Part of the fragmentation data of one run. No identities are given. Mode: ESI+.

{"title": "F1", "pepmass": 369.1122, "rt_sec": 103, "mz_array": [369.1144, 367.2130, 321.1221, 319.1934, 367.1130, 211.1013, 209.0821, 183.0982, 251.0825, 99.0556, 139.0356, 212.1227, 129.1047, 179.1064, 223.0519, 243.0927, 134.1036, 185.1091, 243.9406, 345.0143, 181.0804, 185.1290], "intensity_array": [100, 19, 17, 16, 16, 15, 13, 13, 12, 10, 10, 10, 9, 8, 8, 8, 8, 8, 8, 8, 8, 8]}

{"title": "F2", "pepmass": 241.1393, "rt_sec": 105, "mz_array": [241.1404, 183.0629, 109.0634, 159.1135, 222.0612, 109.0303, 165.0161, 115.0383, 161.0963, 146.0581, 151.0757, 99.0782, 166.1275, 198.0902, 199.0682, 177.0056, 200.0513, 218.0439, 235.0528, 147.0912, 163.1161, 206.0710], "intensity_array": [100, 24, 13, 13, 12, 12, 11, 10, 10, 10, 10, 9, 9, 9, 9, 9, 9, 9, 9, 8, 8, 8]}

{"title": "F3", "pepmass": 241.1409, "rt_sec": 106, "mz_array": [241.1396, 195.1393, 116.9872, 149.0947, 217.0609, 195.0663, 210.0024, 239.0631, 102.0900, 99.0492, 193.1472, 225.1500, 125.0961, 127.1111, 185.0824, 143.1130, 153.0468, 189.0196, 223.0552, 125.0603, 184.1728, 239.0847], "intensity_array": [100, 14, 12, 12, 12, 10, 10, 10, 8, 8, 8, 8, 8, 8, 8, 7, 7, 7, 7, 7, 7, 7]}

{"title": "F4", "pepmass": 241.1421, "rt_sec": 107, "mz_array": [241.1411, 181.0762, 205.1252, 181.0553, 225.1240, 183.1467, 125.0604, 160.0994, 195.1327, 239.1257, 147.0651, 210.0386, 223.1302, 99.0462, 119.0844, 150.0998, 165.0855, 169.0604, 175.0246, 123.1097, 166.1019, 84.0437], "intensity_array": [100, 14, 13, 12, 11, 9, 9, 8, 8, 8, 7, 7, 7, 7, 7, 7, 7, 7, 7, 7, 7, 7]}

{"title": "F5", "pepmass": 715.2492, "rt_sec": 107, "mz_array": [369.1183, 371.1217, 370.1159, 367.0946, 392.0823, 506.7281, 373.1306, 91.0553, 411.1676, 476.2512, 501.1648, 207.1055, 350.1111, 267.1253, 372.2173, 433.1219, 305.0541, 497.0887, 229.0469, 181.0507, 217.0737, 455.1478], "intensity_array": [100, 15, 14, 9, 8, 7, 7, 7, 7, 7, 7, 6, 6, 6, 6, 6, 6, 6, 5, 5, 5, 5]}

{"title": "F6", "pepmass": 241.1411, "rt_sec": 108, "mz_array": [241.1378, 123.0783, 207.1010, 213.0758, 195.1393, 102.0875, 197.1253, 212.1981, 178.0565, 223.1209, 177.0098, 219.0495, 97.0938, 99.0779, 145.0523, 169.0356, 225.1212, 111.0804, 149.0929, 137.0950, 141.1031, 181.0633], "intensity_array": [100, 11, 10, 9, 8, 8, 8, 7, 7, 7, 7, 7, 7, 7, 6, 6, 6, 6, 6, 6, 5, 5]}

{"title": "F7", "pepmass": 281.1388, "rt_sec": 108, "mz_array": [139.0392, 182.0482, 269.0742, 263.0905, 261.0615, 259.0432, 223.0603, 84.0789, 202.0704, 272.0177, 165.0567, 195.0753, 91.0543, 98.9786, 236.9914, 263.1579, 186.0825, 203.0550, 127.0365, 192.0766, 217.0775, 244.0473], "intensity_array": [100, 100, 98, 96, 94, 92, 85, 72, 68, 68, 64, 64, 62, 60, 60, 60, 57, 57, 55, 55, 55, 55]}

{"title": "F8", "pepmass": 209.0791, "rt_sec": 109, "mz_array": [209.0796, 151.1128, 135.0812, 99.0416, 109.0633, 175.0617, 95.0483, 147.1165, 193.0564, 193.1185, 206.0482, 128.0230, 97.0279, 155.1165, 176.0401, 83.0850, 125.0885, 137.0946, 129.0697, 155.0607, 195.1344, 121.0650], "intensity_array": [100, 5, 5, 4, 4, 4, 4, 4, 4, 4, 4, 4, 4, 4, 4, 3, 3, 3, 3, 3, 3, 3]}

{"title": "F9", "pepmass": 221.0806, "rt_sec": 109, "mz_array": [221.0777, 135.0771, 210.0487, 135.0486, 151.0097, 105.0647, 104.9798, 186.0750, 191.1059, 136.1098, 170.0890, 175.0335, 192.0823, 147.0744, 123.1169, 185.1043, 176.0716, 179.0684, 163.0399, 168.0294], "intensity_array": [100, 15, 9, 9, 9, 8, 8, 8, 8, 6, 6, 6, 6, 6, 5, 5, 5, 5, 5, 4]}

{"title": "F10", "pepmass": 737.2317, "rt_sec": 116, "mz_array": [498.1487, 498.6550, 185.0814, 499.1511, 517.1254, 501.1489, 153.0546, 241.1404, 195.0397, 187.0260, 500.1592, 518.1492, 277.0718, 241.1097, 259.0684, 87.0495, 432.1186, 227.1047, 236.0171, 445.1072, 453.1300, 502.1635], "intensity_array": [100, 53, 39, 31, 23, 12, 11, 9, 7, 6, 6, 6, 6, 6, 6, 5, 5, 5, 5, 5, 5, 5]}

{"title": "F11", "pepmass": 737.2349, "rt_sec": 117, "mz_array": [498.1495, 498.6513, 185.0826, 268.0685, 499.1473, 517.1191, 501.1512, 535.1313, 115.0407, 351.1122, 403.0816, 519.1279, 140.9818, 406.1159, 502.1633, 453.1365, 445.1059, 500.1523, 313.0623, 203.0256, 363.0988, 227.0881], "intensity_array": [100, 65, 32, 26, 25, 24, 15, 14, 13, 11, 11, 10, 8, 8, 8, 8, 7, 7, 7, 6, 6, 6]}

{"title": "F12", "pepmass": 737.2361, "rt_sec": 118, "mz_array": [498.1474, 498.6510, 185.0807, 737.2315, 517.1202, 499.1506, 501.1565, 268.0700, 453.1360, 115.0356, 499.6612, 502.1560, 259.0608, 301.1844, 498.2410, 500.1573, 301.0507, 283.0520, 209.0842, 315.0928, 236.1006, 135.0448], "intensity_array": [100, 63, 21, 11, 11, 11, 9, 8, 8, 7, 6, 6, 6, 5, 5, 5, 4, 4, 4, 4, 4, 4]}

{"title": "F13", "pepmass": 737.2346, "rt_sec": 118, "mz_array": [498.1484, 498.6512, 501.1590, 499.1555, 185.0800, 517.1202, 499.6535, 153.0548, 351.1081, 268.0656, 186.0850, 737.2366, 259.0637, 500.6527, 406.1140, 331.1006, 385.1169, 403.0878, 500.1524, 502.1631, 329.0671, 209.0811], "intensity_array": [100, 57, 20, 19, 18, 18, 9, 8, 7, 7, 6, 6, 6, 5, 4, 4, 4, 4, 4, 4, 3, 3]}

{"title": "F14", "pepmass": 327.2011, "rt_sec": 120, "mz_array": [327.1971, 133.0842, 89.0609, 177.1113, 283.1742, 325.1646, 268.0642, 309.1790, 191.1359, 107.0476, 90.0620, 197.0724, 291.1302, 247.1378, 154.0577, 203.0713, 99.0438, 185.0351, 261.0771, 187.0875, 135.0836, 179.0627], "intensity_array": [100, 85, 69, 56, 31, 30, 19, 19, 18, 17, 16, 13, 13, 13, 12, 12, 11, 11, 11, 11, 10, 10]}

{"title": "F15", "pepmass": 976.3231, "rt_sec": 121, "mz_array": [501.1572, 185.0806, 502.1601, 498.1499, 496.2024, 317.1227, 498.6508, 209.0806, 347.1343, 497.2034, 737.2358, 737.7385, 227.0926, 517.1224, 499.1542, 186.0825, 281.1044, 479.1769, 197.0813], "intensity_array": [100, 18, 18, 13, 13, 9, 6, 4, 4, 4, 4, 3, 3, 2, 2, 2, 2, 2, 2]}

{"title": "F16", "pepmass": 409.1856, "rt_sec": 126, "mz_array": [409.1864, 241.1429, 391.2002, 407.1820, 209.0815, 222.0812, 392.2246, 107.0849, 251.1366, 407.1365, 227.1345, 207.1042, 221.0778, 407.3445, 292.1228, 163.0654, 322.1263, 262.0760, 277.0608, 365.2290, 230.1367, 246.1575], "intensity_array": [100, 11, 9, 6, 6, 4, 4, 3, 3, 3, 3, 3, 3, 3, 3, 3, 3, 2, 2, 2, 2, 2]}

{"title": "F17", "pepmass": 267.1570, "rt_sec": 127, "mz_array": [267.1557, 261.0660, 127.0750, 258.1487, 131.0934, 119.0835, 151.0856, 195.0637, 83.0539, 102.0567, 156.0115, 239.1377, 173.0981, 174.0571, 193.0784, 243.0622, 234.1138, 249.1402, 255.0359, 165.0886, 185.0761, 99.0460], "intensity_array": [100, 15, 13, 12, 11, 11, 10, 9, 9, 9, 9, 9, 9, 9, 9, 9, 8, 8, 8, 7, 7, 7]}

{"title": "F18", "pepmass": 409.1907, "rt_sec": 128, "mz_array": [409.1880, 391.1895, 209.0759, 193.0648, 392.1967, 407.2531, 265.1013, 322.0924, 407.1835, 181.0854, 223.0990, 299.1443, 389.7078, 263.1205, 265.1399, 320.1538, 222.0796, 390.1284, 136.0747, 254.1406, 145.0986, 241.1367], "intensity_array": [100, 15, 6, 5, 5, 5, 4, 4, 4, 4, 4, 3, 3, 3, 3, 3, 3, 3, 3, 3, 3, 3]}

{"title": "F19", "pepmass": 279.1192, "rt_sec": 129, "mz_array": [279.1177, 124.0880, 136.0596, 260.1570, 111.0857, 243.1620, 173.0454, 263.1572, 163.0437, 259.0582, 112.0813, 219.1180, 111.0446, 184.1344, 196.0912, 134.0542, 204.0418, 238.1029, 261.1394, 176.0716, 137.0611, 123.0576], "intensity_array": [100, 13, 13, 13, 11, 10, 8, 8, 8, 7, 7, 7, 7, 7, 6, 6, 6, 6, 6, 6, 6, 5]}

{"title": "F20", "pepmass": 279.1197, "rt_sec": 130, "mz_array": [279.1176, 99.0407, 243.1509, 220.0440, 277.1186, 137.0366, 136.0600, 207.1391, 123.0745, 145.0947, 161.0605, 260.1413, 218.1160, 243.1112, 125.0664, 223.0974, 171.1184, 151.0723, 183.1008, 193.1018, 262.1412, 157.1040], "intensity_array": [100, 9, 9, 8, 8, 7, 7, 6, 6, 6, 6, 6, 6, 6, 5, 5, 5, 5, 5, 5, 5, 5]}

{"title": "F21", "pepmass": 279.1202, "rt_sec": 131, "mz_array": [279.1174, 123.0867, 243.1222, 126.0469, 185.1234, 141.0908, 157.0643, 136.0643, 277.1186, 114.0488, 175.0811, 189.1451, 108.0449, 125.0957, 139.0658, 203.1216, 140.0436, 262.1360, 142.9989, 181.0487, 195.0119, 196.1027], "intensity_array": [100, 6, 5, 5, 5, 5, 5, 5, 5, 4, 4, 4, 4, 4, 4, 4, 4, 4, 4, 4, 4, 3]}

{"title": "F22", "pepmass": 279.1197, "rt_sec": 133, "mz_array": [279.1182, 244.1651, 177.0872, 260.1732, 152.0565, 208.0982, 200.1349, 241.1113, 263.1612, 269.1221, 184.0710, 225.1364, 105.0657, 158.9728, 209.0023, 139.0725, 99.0794, 251.1505, 221.1316, 161.1010, 245.1244, 251.0725], "intensity_array": [100, 12, 10, 8, 7, 7, 7, 7, 7, 7, 7, 7, 6, 6, 6, 6, 6, 6, 6, 6, 6, 6]}

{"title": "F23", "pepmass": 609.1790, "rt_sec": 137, "mz_array": [609.1785, 265.1405, 325.1576, 447.1251, 247.1338, 436.2071, 325.1399, 267.1568, 355.2000, 363.1451, 369.1874, 205.0412, 323.1457, 606.7588, 238.1554, 234.1223, 337.1878, 606.2201, 196.0407, 281.1271, 501.6647, 606.2897], "intensity_array": [100, 24, 11, 10, 8, 7, 7, 7, 7, 7, 7, 6, 6, 6, 6, 6, 6, 6, 6, 6, 6, 6]}

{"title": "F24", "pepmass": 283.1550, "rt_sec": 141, "mz_array": [265.1376, 281.1354, 251.0829, 145.1032, 95.0532, 156.1081, 137.0607, 163.0679, 266.1461, 193.1134, 149.1061, 155.0946, 267.0971, 115.0734, 269.0216, 265.0887, 185.0625, 148.1135, 191.1265, 225.1143, 251.3082, 274.1523], "intensity_array": [100, 79, 37, 23, 21, 21, 20, 19, 19, 19, 18, 17, 16, 15, 15, 15, 14, 14, 14, 14, 14, 14]}

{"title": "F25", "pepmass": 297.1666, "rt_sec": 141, "mz_array": [297.1689, 279.1587, 219.0159, 295.1513, 216.1235, 251.1277, 125.0601, 291.1856, 169.0458, 219.1053, 241.0527, 201.0888, 187.0729, 263.1528, 85.0629, 141.0528, 93.0705, 97.0300, 181.0508, 151.1072, 133.1001, 145.0660], "intensity_array": [100, 11, 7, 7, 7, 5, 5, 5, 5, 5, 5, 4, 4, 4, 4, 4, 4, 4, 4, 3, 3, 3]}

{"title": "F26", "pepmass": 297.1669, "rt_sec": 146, "mz_array": [297.1670, 295.1521, 279.1548, 123.0441, 217.0879, 184.0038, 281.1366, 139.0367, 203.0700, 127.1103, 255.0775, 258.0842, 120.0458, 217.8434, 279.0842, 181.0849, 189.0503, 224.1100, 235.1695, 101.0589, 185.0131, 254.1481], "intensity_array": [100, 10, 10, 8, 7, 6, 5, 5, 5, 5, 5, 5, 5, 5, 5, 4, 4, 4, 4, 4, 4, 4]}

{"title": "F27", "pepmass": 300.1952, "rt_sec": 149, "mz_array": [300.1941, 216.1217, 193.1401, 145.0490, 107.0858, 123.1106, 102.0902, 298.1660, 186.0851, 251.0981, 98.0606, 143.0789, 159.0650, 185.0763, 183.0727, 86.0977, 175.0774, 228.1323, 149.0944, 177.1242, 141.0938, 195.1863], "intensity_array": [100, 20, 14, 13, 11, 10, 10, 10, 10, 9, 9, 9, 9, 9, 7, 7, 7, 7, 7, 7, 6, 6]}

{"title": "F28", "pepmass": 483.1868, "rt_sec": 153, "mz_array": [481.2629, 207.1018, 205.0852, 303.1245, 127.0431, 87.0429, 145.0454, 267.1540, 257.1186, 321.1311, 285.1075, 481.2031, 261.1121, 249.1161, 231.0970, 219.1026, 225.0922, 167.0682, 235.0993, 181.0523, 275.1256, 192.0754], "intensity_array": [100, 32, 27, 15, 8, 8, 7, 7, 7, 5, 5, 5, 5, 4, 4, 4, 4, 4, 4, 4, 4, 3]}

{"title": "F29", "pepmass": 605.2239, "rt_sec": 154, "mz_array": [605.2208, 603.2109, 590.2065, 297.1515, 359.1612, 523.1706, 263.1193, 321.1302, 603.2671, 291.1188, 249.1084, 279.1411, 339.1765, 370.2242, 232.0830, 307.1491, 337.1783, 363.1851, 367.1708, 602.2029, 441.1492, 250.1196], "intensity_array": [100, 9, 5, 5, 5, 4, 4, 4, 4, 4, 4, 3, 3, 3, 3, 3, 3, 3, 3, 3, 2, 2]}

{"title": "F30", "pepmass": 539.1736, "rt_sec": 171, "mz_array": [539.1715, 329.0801, 181.0462, 477.1731, 267.1543, 283.1518, 211.0979, 167.1036, 265.1453, 233.0815, 327.1568, 325.1962, 330.0964, 182.0513, 478.1776, 151.0387, 479.1579, 375.2404, 185.0425, 429.1332, 118.0637, 237.0269], "intensity_array": [100, 13, 12, 12, 8, 5, 4, 4, 3, 3, 3, 3, 3, 3, 3, 3, 2, 2, 2, 2, 2, 2]}

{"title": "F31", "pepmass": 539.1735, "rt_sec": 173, "mz_array": [539.1733, 329.0832, 477.1729, 265.1432, 395.1318, 283.1519, 181.0516, 267.0773, 330.0808, 233.0756, 299.1351, 179.1129, 267.1480, 295.1822, 175.1200, 185.0462, 295.1557, 537.3079, 232.0727, 309.1833, 479.1531, 478.1777], "intensity_array": [100, 12, 11, 5, 4, 3, 2, 2, 2, 2, 2, 2, 2, 2, 2, 2, 2, 2, 1, 1, 1, 1]}

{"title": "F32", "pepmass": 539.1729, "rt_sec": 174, "mz_array": [539.1748, 329.0800, 265.1414, 477.1704, 391.1313, 267.1593, 299.1458, 395.1218, 195.1036, 163.0482, 189.0504, 307.1059, 309.1569, 211.0934, 266.1460, 537.2509, 261.1084, 233.0740, 304.1085, 137.0935, 313.0913, 330.0898], "intensity_array": [100, 21, 18, 10, 9, 8, 7, 6, 6, 5, 5, 5, 5, 5, 5, 5, 5, 4, 4, 4, 4, 4]}

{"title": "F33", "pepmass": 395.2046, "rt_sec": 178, "mz_array": [395.2037, 393.1907, 167.0698, 211.0896, 300.1391, 168.0723, 377.1956, 184.0716, 357.1950, 123.1209, 133.0802, 197.1658, 309.1434, 378.2086, 195.0207, 207.0716, 388.2128, 87.0467, 155.0625, 339.1226, 380.1661, 304.1211], "intensity_array": [100, 14, 13, 3, 2, 2, 2, 2, 2, 2, 1, 1, 1, 1, 1, 1, 1, 1, 1, 1, 1, 1]}

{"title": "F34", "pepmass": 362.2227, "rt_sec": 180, "mz_array": [89.0589, 133.0850, 155.0989, 102.0669, 177.1117, 146.0950, 80.0545, 221.1387, 124.0824, 199.1274, 143.1073, 90.0671, 309.1987, 87.0406, 161.1115, 142.0901, 213.1109, 222.1079, 191.1155, 175.0688, 358.1729, 215.0638], "intensity_array": [100, 88, 42, 35, 34, 24, 24, 17, 13, 11, 8, 8, 7, 7, 7, 6, 5, 5, 5, 5, 5, 5]}

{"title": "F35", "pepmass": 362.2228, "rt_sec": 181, "mz_array": [133.0848, 89.0602, 155.0986, 177.1123, 102.0673, 221.1400, 124.0817, 146.0933, 327.1886, 199.1211, 168.1046, 328.2167, 273.1822, 177.0883, 345.1368, 360.2112, 362.2196, 360.1541, 175.0864, 154.0938, 283.1839, 343.2040], "intensity_array": [100, 94, 48, 36, 33, 22, 22, 19, 15, 14, 10, 10, 7, 6, 6, 6, 6, 6, 6, 6, 6, 6]}

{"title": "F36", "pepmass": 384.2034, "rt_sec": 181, "mz_array": [384.2048, 382.1979, 382.2273, 373.2174, 177.1090, 89.0569, 225.0601, 210.1194, 221.0694, 166.0864, 199.1504, 134.0983, 161.0905, 211.0654, 300.1131, 204.1061, 208.0755, 214.1093, 255.0446, 255.1420, 256.0402, 267.1276], "intensity_array": [100, 13, 11, 10, 9, 9, 9, 8, 8, 7, 7, 7, 7, 7, 7, 6, 6, 6, 6, 6, 6, 6]}

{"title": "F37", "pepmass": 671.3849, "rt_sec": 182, "mz_array": [671.3844, 353.2008, 339.1857, 170.0540, 241.1065, 267.1589, 181.0505, 251.1208, 335.1828, 259.0851, 383.2004, 498.7729, 487.2079, 504.6810, 326.1545, 383.2334, 669.4150, 303.0784, 347.1518, 516.5155, 661.1473, 301.0887], "intensity_array": [100, 7, 7, 7, 6, 6, 6, 5, 5, 5, 5, 4, 4, 4, 4, 4, 4, 4, 4, 4, 4, 4]}

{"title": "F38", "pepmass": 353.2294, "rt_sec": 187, "mz_array": [353.2290, 351.1776, 351.2131, 335.2212, 237.1085, 293.1738, 295.1520, 153.0884, 173.0960, 333.2022, 277.1540, 279.1207, 308.0950, 333.1744, 169.0985, 177.0915, 206.1223, 121.1034, 293.1398, 269.1160, 162.0887, 114.0636], "intensity_array": [100, 19, 13, 7, 5, 4, 3, 3, 3, 2, 2, 2, 2, 2, 2, 2, 2, 2, 2, 2, 2, 2]}

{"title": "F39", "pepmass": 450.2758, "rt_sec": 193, "mz_array": [133.0851, 89.0595, 177.1114, 155.0970, 221.1386, 199.1268, 124.0807, 102.0672, 80.0546, 265.1648, 243.1488, 146.0947, 168.1058, 87.0431, 259.1197, 111.0733, 175.0949, 447.2631, 183.1314, 411.1428, 127.0783, 335.1044], "intensity_array": [100, 58, 47, 31, 25, 22, 21, 21, 16, 11, 8, 7, 7, 6, 5, 5, 5, 4, 4, 4, 4, 4]}

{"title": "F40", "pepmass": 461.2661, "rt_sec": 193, "mz_array": [133.0854, 89.0595, 166.0897, 177.1140, 144.0773, 188.1044, 210.1168, 199.1202, 232.1310, 243.1499, 254.1463, 221.1382, 175.0935, 249.1438, 127.1127, 148.1218, 131.0689, 267.1512, 134.0862, 173.0061, 283.1721, 310.2096], "intensity_array": [100, 82, 71, 53, 24, 24, 18, 18, 17, 16, 15, 14, 12, 12, 12, 11, 11, 10, 9, 9, 9, 9]}

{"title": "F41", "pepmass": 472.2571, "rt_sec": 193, "mz_array": [472.2538, 469.7512, 188.1020, 133.0842, 469.2472, 470.2430, 470.2791, 166.0908, 89.0587, 461.2626, 461.7675, 254.1401, 254.1711, 435.2795, 209.1141, 149.0966, 176.1015, 375.2083, 210.1259, 184.0770, 395.1526, 87.0436], "intensity_array": [100, 24, 15, 12, 11, 10, 9, 9, 9, 8, 6, 5, 5, 4, 4, 4, 4, 3, 3, 3, 3, 3]}

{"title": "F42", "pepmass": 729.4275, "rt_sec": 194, "mz_array": [729.4259, 383.2195, 387.1614, 335.1847, 727.4113, 345.1445, 391.2098, 167.0806, 351.2176, 539.2361, 337.1918, 727.5922, 279.0926, 451.2594, 210.0803, 389.1999, 346.2369, 386.1162, 159.0889, 369.2049, 265.0669, 421.2243], "intensity_array": [100, 7, 6, 4, 4, 4, 4, 3, 3, 3, 3, 3, 3, 3, 3, 3, 3, 3, 3, 3, 3, 3]}

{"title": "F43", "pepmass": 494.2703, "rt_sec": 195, "mz_array": [494.2683, 491.2613, 483.2820, 491.7642, 188.1035, 166.0872, 89.0593, 133.0851, 492.2631, 483.7851, 144.0744, 210.1111, 484.2943, 147.1176, 177.1100, 184.0723, 267.1547, 276.1550, 283.1714, 134.0875, 263.1225, 475.2105], "intensity_array": [100, 20, 11, 8, 6, 6, 5, 5, 5, 4, 3, 3, 3, 3, 3, 2, 2, 2, 2, 2, 2, 2]}

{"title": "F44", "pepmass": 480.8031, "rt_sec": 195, "mz_array": [133.0856, 89.0575, 166.0883, 479.2617, 177.1128, 188.1040, 221.1397, 254.1375, 155.1013, 199.1252, 232.1278, 478.2706, 210.1174, 137.0605, 265.1418, 243.1492, 309.1932, 143.1073, 272.0932, 87.0447, 472.2862, 375.1928], "intensity_array": [100, 59, 49, 45, 44, 38, 25, 22, 20, 20, 18, 16, 15, 13, 13, 12, 11, 11, 10, 10, 10, 10]}

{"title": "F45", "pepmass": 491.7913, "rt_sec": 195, "mz_array": [89.0590, 166.0908, 177.1112, 232.1283, 483.2744, 483.7824, 188.1030, 267.1575, 276.1592, 133.0842, 254.1490, 320.1331, 221.1367, 489.2630, 489.1962, 489.3174, 213.0833, 472.1381, 144.0768, 277.0985, 250.1552, 251.1255], "intensity_array": [100, 84, 67, 65, 58, 45, 45, 32, 27, 24, 22, 21, 20, 20, 19, 18, 17, 16, 16, 16, 15, 15]}

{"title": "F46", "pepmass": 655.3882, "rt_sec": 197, "mz_array": [655.3883, 652.8573, 232.0775, 653.3986, 653.2346, 337.1852, 165.0748, 371.1500, 431.2070, 317.1754, 349.1619, 644.3463, 184.0679, 229.0670, 351.1766, 652.3569, 275.1439, 333.2068, 354.1945, 441.1455, 207.0668, 307.1476], "intensity_array": [100, 10, 7, 7, 5, 5, 5, 5, 5, 4, 4, 4, 4, 4, 4, 4, 4, 4, 4, 4, 4, 4]}

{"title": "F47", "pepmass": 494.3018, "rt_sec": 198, "mz_array": [133.0848, 89.0584, 177.1122, 155.0994, 199.1239, 221.1385, 102.0668, 124.0795, 491.2574, 87.0450, 243.1528, 178.1145, 146.0910, 267.1526, 265.1620, 80.0528, 131.0708, 164.1036, 483.2762, 492.2700, 175.0946, 210.1139], "intensity_array": [100, 77, 67, 33, 31, 27, 21, 20, 17, 14, 12, 11, 11, 8, 8, 8, 8, 7, 7, 7, 6, 6]}

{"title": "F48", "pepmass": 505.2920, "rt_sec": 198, "mz_array": [133.0845, 89.0577, 177.1136, 188.1047, 166.0911, 210.1198, 199.1225, 221.1409, 232.1288, 144.0713, 243.1535, 276.1641, 254.1396, 87.0422, 505.2878, 199.0571, 298.1667, 221.0922, 134.0919, 287.1793, 277.1447, 255.1189], "intensity_array": [100, 95, 64, 49, 47, 32, 24, 22, 22, 21, 21, 20, 17, 15, 12, 11, 11, 11, 11, 11, 11, 10]}

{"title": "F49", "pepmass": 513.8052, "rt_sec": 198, "mz_array": [211.1673, 89.0595, 188.1010, 505.2887, 177.1152, 166.0884, 254.1406, 505.8034, 221.1421, 511.3279, 232.1294, 511.2379, 210.1155, 193.1639, 133.0850, 276.1566, 493.2783, 512.2965, 161.1205, 511.8377, 144.1009, 503.3046], "intensity_array": [100, 86, 86, 77, 70, 69, 55, 52, 48, 48, 40, 35, 34, 31, 30, 27, 25, 24, 23, 23, 22, 21]}

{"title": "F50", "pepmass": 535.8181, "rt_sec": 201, "mz_array": [133.0890, 527.8110, 177.1094, 527.3157, 89.0615, 166.0889, 188.1031, 181.0487, 533.2658, 483.7720, 267.1576, 524.8284, 232.1258, 265.1636, 309.1674, 254.1399, 95.0497, 534.3044, 210.1141, 218.1064, 276.1543, 196.0809], "intensity_array": [100, 86, 76, 73, 71, 67, 52, 46, 39, 39, 38, 31, 29, 27, 26, 25, 25, 24, 22, 22, 21, 19]}

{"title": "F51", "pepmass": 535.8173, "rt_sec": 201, "mz_array": [533.2745, 89.0592, 254.1453, 133.0846, 535.8149, 177.1096, 218.0979, 199.0608, 229.0706, 247.0880, 166.0880, 276.1465, 265.1364, 203.0990, 475.2702, 210.1116, 520.2935, 533.7771, 175.0948, 181.0531, 149.0833, 232.1246], "intensity_array": [100, 87, 65, 64, 63, 59, 59, 49, 44, 43, 42, 42, 41, 40, 39, 39, 37, 37, 36, 35, 33, 33]}

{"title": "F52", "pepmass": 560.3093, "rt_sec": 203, "mz_array": [560.3097, 557.8090, 89.0594, 557.3035, 558.3328, 133.0849, 549.3104, 166.0926, 173.1337, 181.0439, 376.2086, 549.8091, 439.1594, 276.1652, 435.2381, 233.0683, 177.1127, 188.0983, 202.1065, 333.1331, 342.1932, 144.0752], "intensity_array": [100, 8, 7, 6, 3, 3, 3, 3, 3, 3, 3, 2, 2, 2, 2, 2, 2, 2, 2, 2, 2, 2]}

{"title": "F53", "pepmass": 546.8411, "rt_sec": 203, "mz_array": [89.0594, 133.0846, 188.1013, 210.1172, 177.1136, 199.1272, 545.2773, 289.1400, 232.1281, 254.1396, 323.1856, 166.0938, 155.1034, 221.1432, 404.1755, 181.0515, 353.1802, 135.0847, 546.8482, 144.0729, 243.1475, 327.1925], "intensity_array": [100, 96, 71, 62, 50, 39, 30, 27, 24, 23, 22, 21, 21, 20, 19, 18, 18, 16, 16, 16, 15, 15]}

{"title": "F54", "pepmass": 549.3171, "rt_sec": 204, "mz_array": [89.0596, 549.3124, 177.1128, 188.1047, 155.0988, 166.0909, 133.0828, 232.1279, 547.2861, 144.0782, 357.1271, 221.1428, 546.2805, 267.1518, 184.0737, 323.0974, 163.1143, 276.1611, 175.0934, 365.2324, 531.2919, 546.8142], "intensity_array": [100, 100, 60, 48, 46, 45, 39, 39, 35, 32, 32, 30, 29, 29, 27, 21, 20, 19, 18, 18, 17, 17]}

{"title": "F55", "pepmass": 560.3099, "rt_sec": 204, "mz_array": [560.3087, 133.0863, 177.1129, 89.0588, 221.1362, 155.0996, 549.8152, 557.3030, 199.1232, 557.8075, 298.1646, 549.3161, 243.1540, 166.0894, 558.3282, 188.1044, 289.1367, 558.7993, 232.1293, 251.1592, 102.0682, 161.0960], "intensity_array": [100, 20, 20, 16, 11, 11, 11, 9, 8, 8, 7, 6, 5, 5, 5, 4, 4, 4, 4, 4, 4, 4]}

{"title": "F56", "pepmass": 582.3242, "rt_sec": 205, "mz_array": [582.3232, 579.3099, 184.0729, 571.3273, 571.8344, 579.8453, 580.3483, 268.0840, 209.0891, 221.1381, 149.0638, 335.1802, 233.0683, 133.0839, 166.0901, 365.1542, 210.1144, 229.0718, 353.1931, 137.0626, 271.0903, 420.2294], "intensity_array": [100, 19, 12, 12, 11, 10, 10, 9, 5, 4, 4, 4, 4, 3, 3, 3, 3, 3, 3, 3, 3, 3]}

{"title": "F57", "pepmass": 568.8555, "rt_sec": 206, "mz_array": [184.0735, 177.1105, 567.3136, 133.0854, 89.0588, 359.1495, 232.1291, 188.1036, 221.1390, 247.1312, 299.0568, 221.0542, 155.1082, 307.1777, 287.1720, 449.7271, 185.0769, 561.3364, 102.0664, 243.1591, 538.3292, 366.1979], "intensity_array": [100, 38, 35, 25, 17, 17, 13, 11, 11, 10, 9, 8, 8, 8, 8, 8, 7, 7, 7, 7, 7, 6]}

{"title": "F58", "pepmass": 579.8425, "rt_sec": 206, "mz_array": [177.1121, 133.0856, 577.3358, 89.0574, 577.3073, 209.0759, 267.1562, 571.8395, 188.1027, 87.0406, 166.0878, 569.3443, 339.1282, 303.1164, 175.0986, 463.2616, 167.0701, 199.1252, 317.1713, 351.1828, 155.0983, 221.1447], "intensity_array": [100, 57, 44, 39, 38, 37, 34, 33, 26, 24, 24, 23, 21, 20, 20, 20, 20, 20, 20, 18, 18, 18]}

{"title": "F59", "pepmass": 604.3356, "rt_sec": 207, "mz_array": [604.3362, 89.0592, 601.3260, 601.8679, 133.0869, 602.3278, 593.3576, 254.1415, 210.1183, 337.1961, 349.2021, 276.1555, 571.8349, 593.8441, 333.1636, 267.1530, 188.1048, 166.0927, 181.0497, 588.2989, 291.1268, 335.1783], "intensity_array": [100, 12, 10, 9, 9, 6, 5, 5, 4, 4, 4, 4, 4, 4, 4, 3, 3, 3, 3, 3, 3, 3]}

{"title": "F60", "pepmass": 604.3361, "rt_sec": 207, "mz_array": [604.3350, 601.8459, 602.3551, 593.3443, 601.3303, 593.8522, 89.0611, 254.1434, 166.0903, 133.0896, 363.1813, 177.1145, 232.1301, 188.1025, 404.1445, 210.1193, 351.2169, 336.1523, 279.1775, 349.2080, 199.1348, 291.1700], "intensity_array": [100, 11, 10, 7, 7, 6, 6, 5, 4, 4, 3, 3, 3, 3, 3, 3, 3, 2, 2, 2, 2, 2]}
